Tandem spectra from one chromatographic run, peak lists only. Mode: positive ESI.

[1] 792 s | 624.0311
#mass intensity
540.005 10.1
622.029 100.0

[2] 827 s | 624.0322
#mass intensity
477.988 4.1
540.005 10.5
622.029 100.0

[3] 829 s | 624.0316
#mass intensity
477.988 4.4
540.005 12.4
622.029 100.0

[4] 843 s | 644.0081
#mass intensity
133.084 6.6
172.914 5.1
210.973 4.7
298.126 4.7
311.164 15.3
344.807 4.8
353.180 5.0
363.169 5.2
402.723 4.8
421.067 4.2
430.418 6.0
450.090 4.2
477.104 4.4
484.976 4.7
518.004 5.4
534.729 4.5
554.878 4.7
583.231 4.7
589.124 4.5
602.008 10.9
622.022 6.6
644.009 100.0

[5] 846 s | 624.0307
#mass intensity
540.005 11.6
622.029 100.0

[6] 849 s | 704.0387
#mass intensity
307.147 4.3
320.947 4.9
334.159 10.3
337.185 5.5
392.001 4.8
451.494 5.9
464.771 4.0
539.998 4.2
556.945 4.4
563.353 5.0
595.944 4.0
622.035 10.1
624.036 4.0
644.008 100.0

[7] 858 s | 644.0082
#mass intensity
149.031 9.3
187.883 6.4
247.061 6.5
256.952 6.1
262.005 6.1
295.194 10.5
310.160 8.0
319.195 5.8
325.194 6.4
334.831 7.7
337.208 9.4
365.826 6.0
423.985 7.0
482.180 6.2
493.681 7.0
502.697 6.5
522.912 6.8
548.083 6.0
565.130 6.4
589.105 7.0
622.032 10.9
644.009 100.0

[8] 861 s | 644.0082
#mass intensity
97.101 7.3
131.951 5.9
237.207 4.6
263.963 4.4
272.095 5.5
295.192 6.6
303.086 5.2
311.163 24.2
330.086 5.1
338.888 4.9
395.862 4.5
398.092 4.5
431.941 4.8
438.892 4.8
463.521 5.4
486.254 6.4
498.000 4.2
517.997 5.1
560.640 4.5
583.965 4.7
619.972 6.5
644.008 100.0

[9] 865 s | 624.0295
#mass intensity
477.987 4.2
540.005 11.0
622.029 100.0

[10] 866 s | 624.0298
#mass intensity
477.989 4.5
540.005 12.7
622.029 100.0

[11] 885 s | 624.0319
#mass intensity
540.004 10.4
622.029 100.0

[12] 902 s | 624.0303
#mass intensity
540.005 10.3
622.029 100.0

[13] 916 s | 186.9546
#mass intensity
61.010 5.4
75.026 6.7
84.958 24.2
87.047 8.3
97.968 100.0
100.930 19.6
103.953 7.0
107.085 6.7
113.965 7.5
119.087 11.3
126.970 8.5
128.941 16.6
129.013 20.3
130.951 6.4
141.958 15.6
143.002 8.1
143.995 12.3
145.926 14.7
149.942 7.0
167.030 6.7
171.038 7.2

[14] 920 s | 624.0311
#mass intensity
477.988 4.6
540.005 11.0
622.029 100.0

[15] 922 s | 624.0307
#mass intensity
540.005 11.3
558.016 4.1
622.029 100.0

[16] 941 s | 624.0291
#mass intensity
477.988 4.9
540.006 10.7
622.029 100.0

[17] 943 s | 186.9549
#mass intensity
84.959 33.9
97.967 100.0
98.967 11.2
101.062 9.0
103.953 5.8
105.964 6.0
110.005 4.6
113.961 4.4
118.964 5.6
126.966 10.2
128.962 9.5
130.025 5.3
141.960 22.7
143.956 6.0
145.927 5.0
147.024 9.5
149.025 8.3
171.065 5.3

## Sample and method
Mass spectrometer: impact
Preparation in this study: Cultures extracted with 1:1 ethyl acetate/methanol, dried, resuspended in methanol with glycocholic acid, diluted 10-fold. Bruker Maxis II qTOF, Agilent UPLC, Kinetex C18, 9 min water-acetonitrile gradient with 0.1% formic acid, positive mode data-dependent MS/MS.
Run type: standard
Material: Pseudomonas aeruginosa secondary metabolite standards (PA mix)
Data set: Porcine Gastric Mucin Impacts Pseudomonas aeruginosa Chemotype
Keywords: mucin, porcine gastric mucin, artificial sputum medium, ASM
MassIVE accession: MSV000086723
